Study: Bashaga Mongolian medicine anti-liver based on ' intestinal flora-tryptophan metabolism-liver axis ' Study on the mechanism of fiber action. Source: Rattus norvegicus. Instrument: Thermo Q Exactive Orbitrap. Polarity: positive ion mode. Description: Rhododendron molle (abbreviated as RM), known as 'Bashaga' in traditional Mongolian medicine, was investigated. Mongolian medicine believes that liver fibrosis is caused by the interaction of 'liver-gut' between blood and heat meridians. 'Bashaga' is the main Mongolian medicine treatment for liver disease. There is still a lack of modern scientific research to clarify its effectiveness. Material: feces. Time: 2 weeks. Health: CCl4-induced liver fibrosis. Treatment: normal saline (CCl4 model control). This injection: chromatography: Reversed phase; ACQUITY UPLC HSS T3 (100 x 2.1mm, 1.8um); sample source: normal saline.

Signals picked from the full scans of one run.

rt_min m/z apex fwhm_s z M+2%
12.30 624.519 1.3e5 15 - -
12.34 165.091 1.9e6 9 - -
12.34 132.035 7.2e5 30 - -
12.34 462.463 6.0e5 51 - -
12.34 312.326 6.0e5 9 - -
12.34 133.530 4.9e5 19 - -
12.34 411.325 4.1e5 9 - -
12.34 485.360 3.4e5 11 - -
12.34 560.521 2.6e5 24 - -
12.34 111.024 1.8e5 19 - -
12.37 113.017 1.4e6 43 - -
12.37 381.352 7.2e5 15 1 -
12.37 203.971 6.4e5 66 - -
12.37 108.518 2.6e5 21 - -
12.37 489.356 1.7e5 15 - -
12.41 423.326 5.1e5 6 - -
12.41 165.991 4.0e5 54 - -
12.41 100.957 2.3e5 17 - -
12.41 573.317 1.9e5 24 - -
12.41 833.479 1.9e5 11 - -
12.45 114.017 4.5e5 69 - -
12.45 660.488 4.3e5 26 - -
12.45 654.530 2.4e5 21 - -
12.45 445.241 2.2e5 17 - -
12.45 113.519 2.0e5 13 - -
12.45 670.364 1.9e5 24 - -
12.45 587.467 1.6e5 34 - -
12.48 708.512 7.2e5 17 1 -
12.48 855.120 6.7e5 9 - -
12.48 443.352 6.7e5 13 - -
12.48 111.519 5.2e5 58 - -
12.48 605.424 4.2e5 43 - -
12.48 591.335 4.2e5 21 - -
12.48 568.427 3.7e5 6 - -
12.48 747.442 3.3e5 30 - -
12.48 556.406 3.3e5 13 - -
12.48 775.437 2.7e5 17 - -
12.48 325.937 2.6e5 11 - -
12.48 570.422 2.4e5 26 - -
12.48 461.363 2.4e5 11 - -
12.48 693.330 2.3e5 32 - -
12.48 530.813 2.3e5 11 - -
12.48 473.309 2.1e5 15 - -
12.48 717.554 2.1e5 17 - -
12.48 751.372 2.0e5 26 - -
12.48 661.406 2.0e5 15 - -
12.48 717.396 2.0e5 28 - -
12.48 476.255 1.9e5 21 - -
12.48 633.454 1.7e5 30 - -
12.52 321.279 1.3e6 9 - -
12.52 792.605 7.7e5 17 1 -
12.52 243.002 5.6e5 56 - -
12.52 352.358 4.0e5 11 - -
12.52 532.855 3.5e5 41 - -
12.52 445.835 3.1e5 30 - -
12.52 245.231 2.8e5 32 - -
12.52 797.078 2.6e5 13 - -
12.52 615.790 2.3e5 15 - -
12.52 173.209 2.3e5 24 - -
12.52 490.235 1.8e5 17 - -
12.52 597.450 1.7e5 15 - -
12.52 130.175 1.4e5 34 - -
12.55 663.454 1.2e6 19 1 -
12.55 192.945 1.2e6 79 - -
12.55 277.922 9.7e5 71 - -
12.55 362.900 9.7e5 71 - -
12.55 284.911 7.2e5 24 - -
12.55 401.341 3.7e5 17 - -
12.55 286.907 3.0e5 11 - -
12.55 447.288 3.0e5 11 - -
12.55 443.299 2.2e5 19 - -
12.55 389.215 2.1e5 17 - -
12.55 443.808 1.6e5 28 - -
12.55 260.222 1.5e5 21 - -
12.59 862.683 9.0e5 17 1 -
12.59 685.435 6.8e5 19 1 -
12.59 110.522 5.4e5 15 - -
12.59 364.233 4.2e5 13 - -
12.59 737.502 3.2e5 28 - -
12.59 110.072 3.1e5 30 - -
12.59 179.986 2.7e5 22 - -
12.59 129.055 2.1e5 6 - -
12.59 200.270 1.6e5 9 - -
12.59 589.428 1.6e5 34 - -
12.59 211.010 1.6e5 45 - -
12.62 856.611 5.2e5 19 - -
12.62 856.359 4.9e5 30 - -
12.62 649.449 3.4e5 32 - -
12.62 781.528 3.3e5 26 - -
12.62 398.241 2.9e5 43 - -
12.62 534.297 1.9e5 22 - -
12.62 798.070 1.6e5 17 - -
12.66 369.352 9.7e5 11 1 -
12.66 647.428 3.4e5 11 - -
12.70 425.378 1.9e6 11 1 -
12.70 109.522 3.0e5 22 - -
12.73 112.051 1.6e6 11 - -
12.73 138.066 6.9e5 13 - -
12.73 149.082 6.1e5 15 - -
12.73 150.103 5.6e5 11 - -
12.73 140.082 4.8e5 21 - -
12.73 167.093 3.5e5 24 - -
12.77 568.427 9.3e5 11 - -
12.77 345.910 2.9e5 19 - -
12.80 776.572 6.0e5 39 - -
12.80 260.932 5.5e5 11 - -
12.80 584.421 4.2e5 30 - -
12.80 360.857 3.3e5 13 - -
12.80 512.380 3.2e5 11 - -
12.80 545.401 2.9e5 41 - -
12.80 139.915 2.3e5 9 - -
12.84 399.362 5.9e5 9 - -
12.88 415.357 1.5e6 9 - -
12.88 284.295 6.1e5 9 - -
